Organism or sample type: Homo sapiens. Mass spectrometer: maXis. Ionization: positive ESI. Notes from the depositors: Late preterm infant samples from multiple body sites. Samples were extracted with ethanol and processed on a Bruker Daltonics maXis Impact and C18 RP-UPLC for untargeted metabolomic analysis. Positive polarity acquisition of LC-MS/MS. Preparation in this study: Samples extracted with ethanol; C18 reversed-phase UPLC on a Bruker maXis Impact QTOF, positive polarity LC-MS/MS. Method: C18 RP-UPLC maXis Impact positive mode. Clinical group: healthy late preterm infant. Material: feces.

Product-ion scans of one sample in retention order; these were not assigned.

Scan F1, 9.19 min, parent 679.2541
**big peaks, > 20 %** 365.137, 337.106, 366.139
**mid-size peaks, 5–20 %** 338.110
**small peaks, ≤ 5 %** 367.146

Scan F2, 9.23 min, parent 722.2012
**big peaks, > 20 %** 467.312, 438.290, 496.332, 679.460, 447.298, 409.273, 505.335, 621.423, 496.836, 525.353, 389.255, 380.246, 467.813, 175.133, 563.377, 186.124, 438.794, 117.091

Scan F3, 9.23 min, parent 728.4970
**big peaks, > 20 %** 725.836, 725.501, 726.172, 726.507
**mid-size peaks, 5–20 %** 726.839, 728.501
**small peaks, ≤ 5 %** 117.092, 726.322, 337.104, 725.296, 726.011, 725.970, 175.134, 679.466, 724.834, 725.691

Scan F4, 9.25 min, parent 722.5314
**big peaks, > 20 %** 467.312, 409.272, 438.290, 496.332, 447.293, 117.092, 505.335, 496.834, 389.255, 525.350, 525.853, 467.814, 563.378, 438.791, 679.462, 380.245, 409.771, 621.415

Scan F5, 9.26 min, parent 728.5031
**big peaks, > 20 %** 725.836, 725.502, 726.171, 726.505
**mid-size peaks, 5–20 %** 726.841, 728.500
**small peaks, ≤ 5 %** 337.107, 725.161, 505.339, 117.091, 725.678, 726.353, 679.469, 725.312, 725.126, 726.673

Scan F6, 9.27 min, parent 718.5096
**big peaks, > 20 %** 438.291, 409.270, 447.298, 467.310, 117.092, 389.252, 175.134, 621.421, 380.248, 505.337, 525.357, 496.330, 563.378, 438.793, 554.374, 186.126, 496.834, 467.814

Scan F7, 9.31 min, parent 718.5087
**big peaks, > 20 %** 409.268, 438.291, 117.091, 496.332, 447.293, 467.311, 175.134, 525.353, 380.250, 505.336, 389.253, 438.793, 563.382, 621.423, 233.175, 409.772, 679.466, 313.200

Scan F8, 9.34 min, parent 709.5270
**big peaks, > 20 %** 365.138, 108.087, 117.092, 175.134, 233.176, 157.122, 166.129, 115.076, 137.107, 99.080, 679.460, 505.335, 366.140, 563.376, 87.044, 447.295, 195.151, 621.420

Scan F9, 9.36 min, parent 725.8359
**big peaks, > 20 %** 725.836
**mid-size peaks, 5–20 %** 467.310, 409.271, 438.291
**small peaks, ≤ 5 %** 679.462, 389.252, 447.293, 496.333, 380.248, 621.420, 505.338, 525.350, 117.091, 438.792, 563.380, 467.813, 175.135, 186.125

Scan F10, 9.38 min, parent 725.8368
**big peaks, > 20 %** 725.836
**mid-size peaks, 5–20 %** 438.290, 496.330, 389.251, 409.268, 467.312
**small peaks, ≤ 5 %** 679.462, 447.294, 525.356, 621.420, 117.092, 505.338, 563.380, 175.134, 380.247, 467.814, 496.833, 438.793

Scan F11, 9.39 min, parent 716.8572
**big peaks, > 20 %** 438.289, 409.267, 467.311, 117.092, 496.332, 447.295, 505.337, 380.250, 525.353, 175.133, 563.379, 389.252, 554.372, 233.176, 496.836, 679.465, 467.815, 621.421

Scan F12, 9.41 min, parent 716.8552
**big peaks, > 20 %** 438.289, 409.268, 496.333, 447.295, 467.311, 380.247, 117.092, 175.134, 389.250, 505.336, 186.125, 467.811, 525.354, 554.371, 351.229, 621.421, 563.378, 438.792

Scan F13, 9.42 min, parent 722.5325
**big peaks, > 20 %** 467.310, 438.290, 447.295, 409.270, 496.333, 389.252, 621.421, 380.251, 525.355, 679.462, 438.794, 496.835, 505.336, 467.813, 563.379, 117.092, 175.133, 554.373

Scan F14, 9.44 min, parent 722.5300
**big peaks, > 20 %** 467.311, 447.294, 438.290, 496.334, 409.270, 505.335, 117.092, 467.812, 621.421, 389.251, 438.791, 496.831, 679.462, 563.378, 380.249, 525.354, 525.854, 175.134

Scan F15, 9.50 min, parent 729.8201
**big peaks, > 20 %** 726.170, 726.504, 726.839
**mid-size peaks, 5–20 %** 725.838, 727.174
**small peaks, ≤ 5 %** 184.075, 727.502, 726.376, 232.114, 725.493, 337.104, 174.073, 261.136, 621.415, 99.083, 481.239, 365.139, 505.338

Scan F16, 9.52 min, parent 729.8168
**big peaks, > 20 %** 726.169, 726.506, 726.837
**mid-size peaks, 5–20 %** 725.838, 727.172
**small peaks, ≤ 5 %** 727.500, 184.077, 337.111, 725.497, 726.047, 115.077, 621.412, 249.065, 365.142, 447.289, 726.000, 307.107

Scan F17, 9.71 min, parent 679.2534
**big peaks, > 20 %** 365.137, 337.106, 366.140
**mid-size peaks, 5–20 %** 338.111
**small peaks, ≤ 5 %** 367.144, 366.074, 243.097

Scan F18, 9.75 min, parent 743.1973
**big peaks, > 20 %** 725.503, 467.309, 563.384, 117.092, 438.286, 447.289, 496.327, 739.561, 496.827, 726.503, 737.498, 726.175, 175.135, 439.303, 409.266, 247.829, 337.111, 233.175

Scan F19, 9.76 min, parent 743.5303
**big peaks, > 20 %** 725.835, 740.556, 186.124, 726.175, 496.330, 117.092, 389.255, 737.513, 467.310, 679.463, 203.096, 351.230, 554.383, 409.265, 612.426, 621.420, 524.340, 563.378

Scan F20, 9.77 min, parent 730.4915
**big peaks, > 20 %** 726.839, 727.172, 726.518, 175.133
**mid-size peaks, 5–20 %** 108.088, 115.076, 117.091, 99.081, 233.176, 727.497, 157.124, 87.046, 389.254, 621.416, 563.379, 679.459, 505.332, 726.161

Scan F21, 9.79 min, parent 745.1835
**big peaks, > 20 %** 745.185
**mid-size peaks, 5–20 %** 467.309, 525.351, 725.834, 117.091, 725.495, 525.857, 621.416, 389.250, 679.466, 380.249, 496.331, 409.267, 554.376, 505.335, 612.419
**small peaks, ≤ 5 %** 186.127, 337.101

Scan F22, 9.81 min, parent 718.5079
**big peaks, > 20 %** 264.270, 467.312, 438.289, 409.268, 447.296, 117.092, 389.252, 496.335, 525.353, 380.249, 505.336, 518.495, 563.379, 175.135, 679.464, 621.422, 351.227, 438.794

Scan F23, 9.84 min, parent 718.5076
**big peaks, > 20 %** 438.289, 409.269, 467.310, 117.091, 447.295, 175.133, 496.334, 380.247, 264.270, 505.338, 621.420, 679.460, 389.250, 438.789, 496.834, 525.351, 467.814, 186.125

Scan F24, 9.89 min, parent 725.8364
**big peaks, > 20 %** 725.835
**mid-size peaks, 5–20 %** 409.270, 117.092, 496.332, 438.290, 467.312, 175.134
**small peaks, ≤ 5 %** 447.292, 525.353, 679.464, 99.083, 563.380, 380.252, 505.335, 389.251, 467.814, 438.793, 621.419

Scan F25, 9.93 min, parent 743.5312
**big peaks, > 20 %** 467.310, 409.267, 438.290, 496.330, 117.092, 447.299, 737.499, 525.351, 554.381, 175.133, 380.247, 389.255, 679.462, 621.418, 99.083, 467.808, 157.123, 563.371

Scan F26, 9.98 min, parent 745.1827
**big peaks, > 20 %** 745.182
**mid-size peaks, 5–20 %** 467.310, 496.332, 525.355, 438.288, 409.272, 737.504, 505.336, 175.134, 679.462, 389.252, 621.422
**small peaks, ≤ 5 %** 563.376, 380.249, 262.253, 447.292, 554.370, 496.835

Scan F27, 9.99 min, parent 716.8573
**big peaks, > 20 %** 538.522, 556.530, 539.526, 284.297, 438.291, 467.310, 409.271, 496.334, 389.255, 447.295, 117.090, 505.335
**mid-size peaks, 5–20 %** 679.464, 157.121, 351.226, 380.246, 157.105, 409.768

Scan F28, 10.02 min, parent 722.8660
**big peaks, > 20 %** 117.092, 438.288, 175.134, 539.526, 447.294, 720.484, 467.312, 115.076, 157.121, 409.270, 389.251, 525.351, 233.176, 496.844, 621.424, 496.336, 371.242, 679.457

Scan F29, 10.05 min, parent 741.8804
**big peaks, > 20 %** 496.332, 467.311, 409.267, 447.293, 438.290, 262.252, 737.505, 525.356, 621.419, 117.092, 175.134, 380.249, 389.252, 409.772, 438.787, 467.816, 679.462, 186.124

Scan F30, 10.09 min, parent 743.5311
**big peaks, > 20 %** 438.291, 737.505, 467.310, 496.331, 117.091, 409.271, 447.293, 380.249, 505.335, 679.459, 621.423, 467.814, 389.251, 563.377, 525.352, 438.793, 186.126, 583.395
